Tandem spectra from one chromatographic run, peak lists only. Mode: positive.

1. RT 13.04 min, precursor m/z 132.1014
over 30% | 86.095 132.101
up to 10% | 87.098 121.965

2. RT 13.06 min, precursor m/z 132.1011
over 30% | 86.095 132.101
up to 10% | 86.117 88.021 112.017 120.030 121.968

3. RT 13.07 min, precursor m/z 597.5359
over 30% | 597.533
up to 10% | 142.938 164.904 184.071 203.182 320.363 389.198 439.282 487.485 512.241 561.482 580.489 594.393 595.395

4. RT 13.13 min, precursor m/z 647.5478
over 30% | 647.548
10 to 30% | 615.466 630.497 644.501 645.513
up to 10% | 231.941 300.288 336.174 349.165 350.173 576.493 578.502 631.499 644.571

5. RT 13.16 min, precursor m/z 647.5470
over 30% | 630.491 647.545
10 to 30% | 615.465 645.503
up to 10% | 254.961 336.159 351.192 418.243 576.502 578.515 631.492 644.486 644.573 645.572

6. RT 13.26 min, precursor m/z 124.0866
over 30% | 124.087
10 to 30% | 123.091 124.038
up to 10% | 122.966 123.940 123.962

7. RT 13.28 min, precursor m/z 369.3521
over 30% | 369.356
10 to 30% | 81.069 147.113 161.135
up to 10% | 82.073 116.969 135.116 230.202 258.199 259.237 311.146 325.245 325.743 345.255

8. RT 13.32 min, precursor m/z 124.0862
over 30% | 124.086
up to 10% | 83.061

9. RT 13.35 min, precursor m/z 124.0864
over 30% | 124.085
up to 10% | 83.059

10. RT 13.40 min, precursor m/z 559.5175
over 30% | 264.270 559.517
10 to 30% | 265.275 282.282 300.291 544.506 545.519 556.533 557.538
up to 10% | 252.268 514.982 538.516 538.635 539.536

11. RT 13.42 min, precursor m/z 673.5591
over 30% | 673.560
10 to 30% | 670.506 671.511 671.538
up to 10% | 80.950 157.106 258.232 419.332 446.163 541.848 566.198 604.530 653.409 671.395

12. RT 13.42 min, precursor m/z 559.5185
over 30% | 559.519
10 to 30% | 264.270
up to 10% | 218.075 256.271 282.281 283.281 538.521 539.537 544.508 545.520 556.392 556.518 557.416 557.531

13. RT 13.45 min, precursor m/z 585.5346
over 30% | 585.534
up to 10% | 149.134 282.280 350.196 417.425 418.985 484.520 565.534 582.366 582.546 582.904 583.405 583.496 583.542

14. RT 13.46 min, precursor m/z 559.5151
over 30% | 559.514
10 to 30% | 264.271 325.326 556.533 557.503 557.546
up to 10% | 93.074 95.080 158.965 417.124 523.294 538.523 544.505 556.486

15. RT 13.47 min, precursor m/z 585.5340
over 30% | 585.535
up to 10% | 188.071 264.268 279.232 282.278 300.292 416.125 543.388 545.245 546.519 582.382 582.556 583.271 583.540

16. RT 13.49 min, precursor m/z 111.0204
over 30% | 97.009 100.016
10 to 30% | 79.997 88.003 98.001 106.002

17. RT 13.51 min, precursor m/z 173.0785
over 30% | 173.078
10 to 30% | 130.074
up to 10% | 112.075 130.059 133.929

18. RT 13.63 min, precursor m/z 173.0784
over 30% | 173.078
10 to 30% | 130.058 157.063 158.078
up to 10% | 131.069

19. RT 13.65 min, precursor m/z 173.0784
over 30% | 173.081
10 to 30% | 130.062
up to 10% | 134.070 150.968

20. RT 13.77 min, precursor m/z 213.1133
over 30% | 130.085 213.114
10 to 30% | 189.012
up to 10% | 189.106

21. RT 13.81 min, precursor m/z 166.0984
over 30% | 124.085 166.099
10 to 30% | 125.072
up to 10% | 123.089

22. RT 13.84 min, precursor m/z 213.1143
over 30% | 213.115
10 to 30% | 142.994 147.008 172.064 172.091 196.124
up to 10% | 130.085 132.065 172.974 197.984 198.098

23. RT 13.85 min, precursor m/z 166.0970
over 30% | 166.097
10 to 30% | 120.080 124.084 125.091 148.083
up to 10% | 149.022 149.093

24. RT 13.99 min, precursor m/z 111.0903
over 30% | 111.091
10 to 30% | 88.002 100.010 106.008 109.019
up to 10% | 100.085

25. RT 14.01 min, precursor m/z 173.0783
over 30% | 173.079
up to 10% | 130.061 133.930 151.942

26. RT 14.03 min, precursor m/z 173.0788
over 30% | 173.078
up to 10% | 130.062 132.085 132.098

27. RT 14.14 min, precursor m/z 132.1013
over 30% | 86.093 132.101
10 to 30% | 121.966
up to 10% | 100.010

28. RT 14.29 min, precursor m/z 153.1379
over 30% | 153.140
up to 10% | 113.103

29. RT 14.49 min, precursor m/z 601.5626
over 30% | 601.564
up to 10% | 108.986 190.020 267.179 293.955 294.960 323.154 362.919 463.194 473.875 596.408 598.380 598.557 599.459

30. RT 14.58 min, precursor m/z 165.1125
over 30% | 165.114
10 to 30% | 107.055 124.085
up to 10% | 80.946 125.971 126.052 133.108 147.092 148.087 148.135 149.066 149.093 149.112

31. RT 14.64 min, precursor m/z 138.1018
over 30% | 138.102
up to 10% | 98.066 136.085

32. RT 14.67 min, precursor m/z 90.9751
over 30% | 78.998 88.005 89.001

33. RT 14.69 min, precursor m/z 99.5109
over 30% | 88.002 97.009
10 to 30% | 98.006
up to 10% | 91.008 92.949

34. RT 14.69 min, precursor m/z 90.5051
over 30% | 87.003 88.003
10 to 30% | 78.998
up to 10% | 88.999

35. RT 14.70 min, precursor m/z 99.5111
over 30% | 88.002 97.009 98.006
10 to 30% | 78.999 87.001 96.009
up to 10% | 74.936 89.000 90.000 90.946 92.984 92.998 96.951

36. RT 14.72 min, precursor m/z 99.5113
over 30% | 87.003 88.003 97.008
10 to 30% | 78.997 96.009 98.006
up to 10% | 74.933 79.994 89.000 89.948

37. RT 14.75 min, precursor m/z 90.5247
over 30% | 87.003 88.002 88.021
10 to 30% | 77.996 78.998 89.002
up to 10% | 79.018 79.994 82.010

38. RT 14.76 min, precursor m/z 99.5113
over 30% | 87.002 88.003 97.010 98.006
10 to 30% | 79.014 88.022 89.000 96.008 97.901
up to 10% | 77.996 90.946 91.028

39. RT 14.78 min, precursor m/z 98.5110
over 30% | 87.002 96.008 97.007
10 to 30% | 77.021 77.996 78.996 88.002 88.021 88.037 88.996 95.015
up to 10% | 88.116 90.948

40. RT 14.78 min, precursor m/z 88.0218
over 30% | 87.003
up to 10% | 86.958 88.005

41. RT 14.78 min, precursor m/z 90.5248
over 30% | 87.003
10 to 30% | 88.004 88.023
up to 10% | 77.995 79.015 86.015 89.010

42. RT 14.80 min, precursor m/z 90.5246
over 30% | 79.016 87.004 88.021
10 to 30% | 88.002
up to 10% | 77.994 79.081 80.015

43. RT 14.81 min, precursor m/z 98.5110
over 30% | 87.003 97.010
10 to 30% | 77.999 78.997 90.003 95.002 96.008
up to 10% | 85.992 86.005

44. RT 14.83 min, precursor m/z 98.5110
over 30% | 87.003
10 to 30% | 88.022 96.008 97.009
up to 10% | 77.000 79.996 82.979 86.005 88.003 90.945 95.951

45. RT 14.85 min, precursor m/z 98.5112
over 30% | 87.003 96.008
up to 10% | 89.002 95.007 97.010

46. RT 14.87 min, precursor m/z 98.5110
over 30% | 87.003 96.008
10 to 30% | 77.997
up to 10% | 86.004 89.007 90.945

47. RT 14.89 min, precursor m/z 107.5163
over 30% | 93.020
10 to 30% | 75.007 84.014 86.003
up to 10% | 77.002 78.013 86.999 94.034 95.004 96.020 105.015

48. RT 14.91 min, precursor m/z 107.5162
over 30% | 93.020 95.011
10 to 30% | 84.011 86.005 94.016 96.008 100.023 102.023
up to 10% | 82.978 88.022 88.938 88.949 105.001 105.025

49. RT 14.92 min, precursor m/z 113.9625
over 30% | 113.962
10 to 30% | 90.946 100.942
up to 10% | 104.012 108.956

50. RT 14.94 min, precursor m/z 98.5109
over 30% | 87.003 96.008
10 to 30% | 77.997 90.946
up to 10% | 86.006 97.007

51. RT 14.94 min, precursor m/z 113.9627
over 30% | 90.946 113.963
up to 10% | 100.941 108.955

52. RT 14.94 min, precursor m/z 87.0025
over 30% | 84.013 87.005

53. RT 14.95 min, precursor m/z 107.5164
over 30% | 84.013 86.006 93.019
10 to 30% | 75.010 84.000 95.010 95.132 98.004 105.030
up to 10% | 78.996

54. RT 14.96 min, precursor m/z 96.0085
over 30% | 87.003 96.009
10 to 30% | 77.997
up to 10% | 86.005 90.946

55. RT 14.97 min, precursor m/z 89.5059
over 30% | 87.003
10 to 30% | 86.005
up to 10% | 77.998

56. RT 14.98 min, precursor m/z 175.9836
over 30% | 84.957 90.948 111.985 128.950 131.002 132.958 149.014 150.969 155.975 173.986
10 to 30% | 118.944 119.049 146.962 167.952

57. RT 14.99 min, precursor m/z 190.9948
over 30% | 164.985
10 to 30% | 89.973 90.948 98.974 113.967 115.957 132.974 134.975 148.989 149.015 150.968 167.977 174.982 189.123

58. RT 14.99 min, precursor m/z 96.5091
over 30% | 87.003
10 to 30% | 77.997 86.002
up to 10% | 77.001 81.933 85.007 90.944

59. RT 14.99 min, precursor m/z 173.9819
over 30% | 90.902 90.945 131.003 131.951 131.975 132.960 149.013 149.963 150.969 155.974 167.972 173.986
10 to 30% | 98.974 167.025

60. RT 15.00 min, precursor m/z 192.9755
over 30% | 164.985
10 to 30% | 90.947 107.048 135.047 148.988 151.977 171.989
up to 10% | 113.104 116.965 131.971 132.957 149.014 160.953 174.977

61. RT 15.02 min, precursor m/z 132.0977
over 30% | 86.096 90.946 113.962
10 to 30% | 78.015 87.100 89.946 90.902 97.007 98.947 100.131 100.941 106.014 108.957 114.966

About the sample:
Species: Mus musculus
Acquired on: maXis
Preparation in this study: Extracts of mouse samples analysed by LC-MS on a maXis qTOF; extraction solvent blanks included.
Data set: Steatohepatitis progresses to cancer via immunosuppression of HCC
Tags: HCC, NAFLD, NASH
